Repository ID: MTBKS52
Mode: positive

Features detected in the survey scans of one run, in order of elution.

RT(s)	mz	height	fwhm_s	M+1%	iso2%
577	159.964	1.6e1	5	-	-
577	117.963	1.1e1	3	-	-
577	130.967	5.3e1	24	10	-
577	143.960	2.4e1	9	-	-
578	154.996	3.0e1	6	-	-
579	241.885	2.6e1	4	-	-
579	112.959	1.6e1	7	-	-
580	194.115	1.1e1	6	-	-
580	153.982	1.1e1	3	-	-
581	182.985	3.9e1	6	-	-
582	171.997	1.4e1	6	-	-
582	127.970	7.1e0	7	-	-
582	201.009	1.9e1	13	-	-
583	275.207	1.7e1	6	-	-
583	100.013	1.2e1	10	-	-
584	159.960	1.1e1	3	-	-
584	199.989	8.1e0	7	-	-
585	182.980	2.8e1	3	-	-
585	154.992	2.5e1	4	-	-
586	186.960	4.8e1	5	-	-
586	101.072	6.9e0	6	-	-
586	139.022	6.8e0	5	-	-
587	184.988	2.8e1	8	-	-
587	102.090	1.5e1	9	-	-
587	114.972	1.4e1	7	-	-
588	169.979	2.0e1	6	-	-
588	140.959	7.1e0	2	-	-
589	171.994	1.1e1	6	-	-
589	112.521	1.8e1	2	-	-
590	165.989	1.1e1	5	-	-
590	110.520	1.0e1	5	-	-
590	144.982	9.1e0	5	-	-
592	186.959	4.4e1	5	-	-
592	241.887	3.1e1	9	-	-
592	159.963	1.3e1	3	-	-
592	142.963	1.2e1	6	-	-
592	100.015	1.1e1	5	-	-
593	183.081	4.8e1	5	-	-
593	102.095	1.3e1	6	-	-
593	111.520	2.8e1	11	-	-
593	201.004	1.9e1	12	-	-
593	126.960	8.1e0	5	-	-
594	143.960	2.0e1	7	-	-
595	184.989	2.5e1	4	-	-
595	185.984	1.7e1	3	-	-
595	100.011	8.1e0	3	-	-
595	101.071	7.1e0	5	-	-
596	102.088	1.3e1	3	-	-
596	115.965	3.2e1	20	-	-
596	111.984	2.3e1	6	-	-
597	140.997	1.9e1	7	-	-
597	112.957	1.9e1	7	-	-
597	139.024	8.1e0	3	-	-
598	185.992	1.3e1	5	-	-
598	140.958	1.0e1	4	-	-
599	130.968	4.9e1	40	-	-
599	159.968	1.3e1	4	-	-
600	111.521	2.4e1	19	-	-
600	154.998	3.1e1	5	-	-
600	111.977	2.3e1	6	-	-
602	113.017	1.2e1	4	-	-
602	256.912	7.1e0	5	-	-
603	156.970	1.3e1	4	-	-
603	144.991	9.6e0	3	-	-
603	100.010	8.1e0	4	-	-
603	139.988	5.0e1	23	-	-
603	147.959	9.1e0	5	-	-
604	101.506	7.1e0	6	-	-
604	415.212	4.7e1	6	-	-
604	143.956	2.0e1	4	-	-
605	446.257	1.8e1	5	-	-
605	110.521	1.0e1	5	-	-
605	142.960	9.2e0	3	-	-
606	113.014	1.6e1	4	-	-
606	171.995	1.0e1	4	-	-
607	174.957	6.1e0	3	-	-
607	182.985	2.8e1	6	-	-
607	100.013	1.3e1	5	-	-
608	184.988	2.9e1	9	-	-
608	137.985	1.1e1	3	-	-
608	117.954	1.0e1	5	-	-
609	115.967	3.0e1	9	-	-
609	102.095	1.2e1	6	-	-
609	156.967	1.1e1	6	-	-
610	337.236	2.2e1	3	-	-
610	158.006	8.1e0	6	-	-
611	135.119	2.1e1	4	-	-
611	140.994	1.8e1	2	-	-
611	145.924	1.2e1	4	-	-
611	101.074	9.1e0	4	-	-
612	201.006	1.7e1	6	-	-
613	243.888	1.8e1	4	-	-
613	241.884	3.1e1	6	-	-
613	112.516	2.0e1	4	-	-
613	107.080	8.6e0	3	-	-
614	142.964	1.1e1	7	-	-
615	137.990	1.1e1	5	-	-
615	149.954	7.1e0	5	-	-
616	110.524	1.0e1	4	-	-
616	143.960	2.4e1	19	-	-
616	303.887	8.1e0	3	-	-
616	101.506	7.1e0	8	-	-
617	381.258	2.2e1	4	-	-
617	191.182	2.1e1	5	-	-
617	114.968	1.1e1	4	-	-
618	705.337	4.5e1	4	65	-
618	515.331	3.1e1	6	-	-
618	360.318	2.5e1	4	-	-
618	149.135	8.4e0	4	-	-
618	142.956	8.1e0	4	-	-
618	704.837	2.4e1	4	-	-
618	102.091	1.5e1	7	-	-
618	243.211	1.5e1	4	-	-
618	285.124	1.3e1	7	-	-
618	309.210	1.1e1	4	-	-
618	830.225	9.1e0	5	-	-
619	677.380	3.7e1	7	49	-
619	393.603	8.1e0	6	-	-
619	101.068	7.1e0	5	-	-
619	241.888	2.5e1	5	-	-
619	111.985	1.9e1	4	-	-
619	159.963	1.4e1	5	-	-
619	730.776	1.3e1	4	-	-
620	285.124	1.3e1	7	-	-
620	376.303	1.0e1	5	-	-
620	135.117	9.3e0	8	-	-
621	154.993	3.0e1	5	-	-
621	124.958	7.1e0	6	-	-
622	184.981	2.7e1	4	-	-
622	404.335	2.8e1	4	-	-
622	367.655	2.7e1	4	-	-
623	381.266	2.2e1	8	-	-
624	201.006	1.8e1	4	-	-
625	154.997	3.7e1	11	-	-
625	158.003	1.5e1	6	-	-
625	114.974	1.3e1	3	-	-
625	165.988	9.1e0	6	-	-
625	144.987	7.1e0	10	-	-
625	111.980	2.1e1	9	-	-
626	186.960	4.8e1	12	-	-
626	112.518	2.1e1	10	-	-
626	100.011	1.7e1	6	-	-
627	182.979	3.1e1	5	-	-
627	201.008	1.6e1	3	-	-
627	335.257	2.3e1	5	-	-
627	452.254	1.3e1	2	-	-
627	101.510	8.1e0	8	-	-
627	142.957	7.1e0	4	-	-
628	128.953	4.6e1	32	-	-
629	110.520	8.8e0	3	-	-
629	115.966	3.4e1	27	-	-
629	213.894	9.1e0	3	-	-
630	110.018	5.1e1	166	-	-
630	492.267	2.0e1	4	-	-
630	169.978	1.5e1	4	-	-
630	617.241	9.1e0	3	-	-
631	112.956	1.6e1	4	-	-
631	130.008	8.1e0	6	-	-
632	143.960	3.4e1	17	-	-
632	236.946	8.1e0	6	-	-
632	186.959	4.0e1	6	-	-
632	239.892	6.4e0	2	-	-
633	111.980	1.8e1	3	-	-
633	182.191	8.1e0	8	-	-
634	117.967	1.1e1	6	-	-
634	570.243	7.1e0	2	-	-
635	659.377	4.0e1	3	-	-
635	366.152	3.9e1	6	-	-
635	707.334	2.2e1	5	-	-
635	309.210	1.7e1	3	-	-
635	242.883	8.1e0	3	-	-
635	497.313	5.5e1	4	-	-
635	368.148	5.1e1	6	20	-
635	677.375	3.2e1	6	-	-
635	701.346	3.2e1	4	45	-
635	154.993	2.7e1	3	-	-
635	293.219	2.4e1	5	-	-
635	140.997	1.5e1	8	-	-
635	731.804	1.2e1	7	-	-
636	515.327	3.9e1	8	-	-
636	728.294	2.1e1	4	-	-
636	633.301	1.0e1	5	-	-
637	394.101	8.0e0	4	-	-
637	337.271	6.7e0	6	-	-
637	112.961	2.1e1	5	-	-
638	114.972	1.3e1	9	-	-
638	143.963	2.6e1	7	-	-
639	595.293	3.0e1	6	-	-
639	111.983	1.8e1	6	-	-
639	336.259	1.7e1	6	-	-
639	145.956	1.3e1	7	-	-
639	159.965	1.2e1	5	-	-
639	101.507	7.1e0	13	-	-
639	241.886	2.7e1	5	-	-
640	145.929	8.4e0	7	-	-
641	186.957	4.0e1	6	17	-
641	137.990	8.1e0	5	-	-
641	185.985	1.3e1	2	-	-
642	617.240	1.5e1	6	-	-
642	126.960	8.1e0	5	-	-
643	111.519	2.4e1	31	-	-
643	240.101	7.1e0	4	-	-
643	492.274	3.2e1	6	-	-
644	101.009	1.2e1	13	-	-
645	258.896	1.7e1	3	-	-
646	117.960	1.9e1	5	-	-
646	102.092	1.4e1	8	-	-
646	201.008	1.3e1	4	-	-
647	140.995	1.8e1	9	-	-
647	169.984	1.3e1	5	-	-
647	153.982	1.0e1	4	-	-
647	130.010	7.1e0	4	-	-
648	157.999	9.1e0	5	-	-
648	110.521	8.1e0	11	-	-
649	100.011	1.2e1	9	-	-
650	186.960	5.0e1	7	-	-
650	254.910	7.1e0	3	-	-
650	115.965	3.7e1	12	8	-
650	154.993	3.1e1	6	-	-
651	130.970	3.6e1	14	-	-
651	143.957	2.7e1	6	-	-
651	140.992	2.0e1	5	-	-
651	101.511	8.1e0	6	-	-
652	243.886	1.4e1	10	-	-
652	145.959	1.4e1	4	-	-
652	101.071	7.1e0	5	-	-
652	182.981	3.5e1	5	-	-
652	171.994	1.0e1	5	-	-
652	185.988	7.1e0	8	-	-
654	143.963	3.0e1	4	-	-
655	258.890	1.2e1	4	-	-
655	139.987	3.7e1	6	-	-
656	159.972	1.5e1	4	-	-
656	100.009	1.1e1	3	-	-
657	128.953	3.6e1	5	-	-
658	241.884	3.0e1	7	-	-
658	112.518	2.2e1	19	-	-
658	101.507	7.2e0	5	-	-
659	154.997	2.6e1	5	-	-
659	117.958	1.5e1	5	-	-
659	330.131	1.5e1	3	-	-
659	115.965	2.4e1	6	-	-
659	348.136	1.6e1	4	-	-
659	330.138	9.1e0	6	-	-
660	139.990	5.1e1	4	-	-
660	577.274	3.3e1	4	-	-
660	102.090	9.1e0	3	-	-
660	140.996	1.6e1	4	-	-
660	147.970	8.1e0	4	-	-
661	577.285	3.2e1	5	-	-
661	111.520	3.2e1	21	-	-
661	143.963	2.8e1	4	-	-
661	113.016	2.1e1	31	-	-
661	595.275	1.6e1	5	-	-
661	125.971	7.6e0	4	-	-
661	103.956	7.1e0	4	-	-
661	186.961	4.1e1	5	-	-
661	115.970	2.7e1	6	-	-
661	101.073	1.3e1	4	-	-
661	145.926	9.8e0	6	-	-
663	201.003	2.1e1	6	-	-
663	172.000	8.3e0	4	-	-
664	186.966	3.9e1	4	-	-
664	130.967	3.8e1	7	11	-
664	117.963	1.8e1	7	-	-
664	156.973	1.2e1	6	-	-
666	112.964	1.9e1	5	-	-
666	101.009	1.1e1	7	-	-
666	127.966	7.1e0	4	-	-
667	140.992	1.9e1	5	-	-
667	165.987	1.2e1	8	-	-
667	110.524	1.0e1	5	-	-
667	158.002	9.6e0	6	-	-
667	185.986	1.1e1	6	-	-
668	169.981	1.1e1	7	-	-
668	138.981	8.3e0	5	-	-
670	505.256	3.5e1	4	-	-
670	169.975	1.3e1	4	-	-
670	100.009	1.2e1	8	-	-
670	111.983	1.9e1	5	-	-
670	156.966	9.1e0	5	-	-
671	140.996	2.1e1	14	-	-
671	159.968	1.6e1	8	-	-
671	114.972	1.1e1	5	-	-
671	487.247	3.3e1	4	-	-
671	137.994	8.1e0	4	-	-
672	143.965	3.3e1	5	-	-
672	184.987	3.0e1	13	-	-
672	494.322	9.1e0	6	-	-
672	100.958	7.7e0	4	-	-
673	130.967	3.4e1	18	-	-
673	100.014	8.9e0	3	-	-
673	128.952	3.5e1	18	-	-
673	117.958	1.3e1	5	-	-
674	100.511	3.4e1	7	-	-
675	288.633	1.5e1	2	-	-
676	115.967	3.1e1	27	-	-
676	114.967	1.1e1	3	-	-
676	452.242	3.5e1	5	-	-
676	287.625	2.6e1	4	-	-
676	142.984	1.8e1	4	-	-
677	240.100	2.2e1	6	-	-
677	619.252	2.0e1	6	-	-
678	112.515	1.5e1	4	-	-
679	632.192	3.3e1	7	-	-
679	112.519	2.1e1	6	-	-
679	169.978	1.5e1	8	-	-
679	125.967	8.1e0	6	-	-
679	241.889	2.8e1	9	-	-
679	201.002	1.6e1	7	-	-
680	561.274	3.8e1	6	-	-
680	637.199	2.4e1	6	-	-
680	568.238	2.4e1	4	-	-
680	147.967	8.6e0	4	-	-
681	632.201	3.9e1	7	-	-
681	354.278	3.6e1	4	-	-
681	537.304	3.3e1	3	-	-
681	137.981	9.1e0	3	-	-
681	261.220	3.7e1	7	-	-
681	182.979	3.2e1	9	-	-
681	140.949	8.1e0	5	-	-
681	535.219	8.1e0	4	-	-
682	141.001	2.4e1	3	-	-
682	114.978	1.0e1	4	-	-
682	569.240	1.0e1	4	-	-
683	337.277	2.2e1	5	-	-
683	171.994	1.0e1	4	-	-
683	130.970	2.7e1	8	-	-
683	696.422	8.1e0	3	-	-
684	223.984	7.1e0	4	-	-
684	147.974	6.2e0	5	-	-
685	139.988	4.7e1	6	-	-
685	165.991	1.3e1	5	-	-
686	201.009	1.4e1	5	-	-
686	112.518	2.6e1	6	-	-
686	112.967	1.2e1	4	-	-
687	143.960	3.0e1	13	-	-
687	100.012	1.7e1	9	-	-
688	139.986	3.5e1	4	-	-
689	577.201	1.8e1	3	-	-
689	334.246	1.8e1	5	-	-
689	337.268	1.4e1	3	-	-
689	229.047	1.1e1	6	-	-
689	293.212	1.0e1	5	-	-
689	182.190	9.1e0	10	-	-
689	114.017	7.1e0	5	-	-
689	124.960	7.1e0	7	-	-
690	101.072	1.2e1	4	-	-
690	527.248	1.7e1	5	-	-
690	302.974	9.1e0	4	-	-
691	469.229	5.6e1	4	-	-
691	558.171	2.3e1	6	-	-
691	508.281	9.0e0	5	-	-
691	412.207	3.0e1	6	-	-
691	505.265	2.6e1	3	-	-
691	560.175	1.7e1	4	-	-
691	102.091	1.6e1	7	-	-
691	508.275	1.1e1	6	-	-
692	287.630	2.9e1	5	-	-
692	288.630	2.5e1	5	-	-
692	489.256	2.4e1	5	-	-
692	619.239	2.0e1	4	-	-
692	288.138	1.2e1	5	-	-
693	241.883	2.8e1	9	-	-
693	101.076	9.9e0	4	-	-
693	334.251	7.1e0	4	-	-
693	507.262	2.9e1	4	-	-
693	165.979	9.1e0	5	-	-
694	153.988	7.5e0	4	-	-
695	128.955	3.1e1	7	-	-
695	497.312	2.2e1	5	-	-
695	596.315	1.2e1	6	-	-
696	354.277	5.3e1	5	-	-
696	139.991	5.1e1	6	-	-
696	186.960	3.1e1	4	-	-
696	286.126	2.2e1	4	-	-
696	542.286	9.1e0	3	-	-
697	635.201	3.9e1	7	-	-
697	286.118	1.4e1	4	-	-
697	101.067	1.1e1	5	-	-
697	498.319	8.1e0	4	-	-
697	311.024	1.2e1	5	-	-
697	309.210	1.1e1	7	-	-
697	137.963	9.3e0	5	-	-
698	137.970	1.0e1	6	-	-
698	140.996	2.4e1	11	-	-
698	145.952	1.9e1	3	-	-
698	142.995	9.1e0	7	-	-
699	101.073	1.2e1	3	-	-
700	184.986	3.2e1	10	-	-
700	101.507	7.7e0	10	-	-
700	282.906	7.1e0	6	-	-
701	143.963	3.2e1	5	-	-
701	154.995	2.8e1	6	-	-
702	313.889	6.1e0	3	-	-
702	619.287	9.1e0	6	-	-
702	274.860	9.1e0	4	-	-
703	597.299	3.8e1	8	50	-
703	163.985	7.1e0	7	-	-
703	579.295	4.4e1	3	-	-
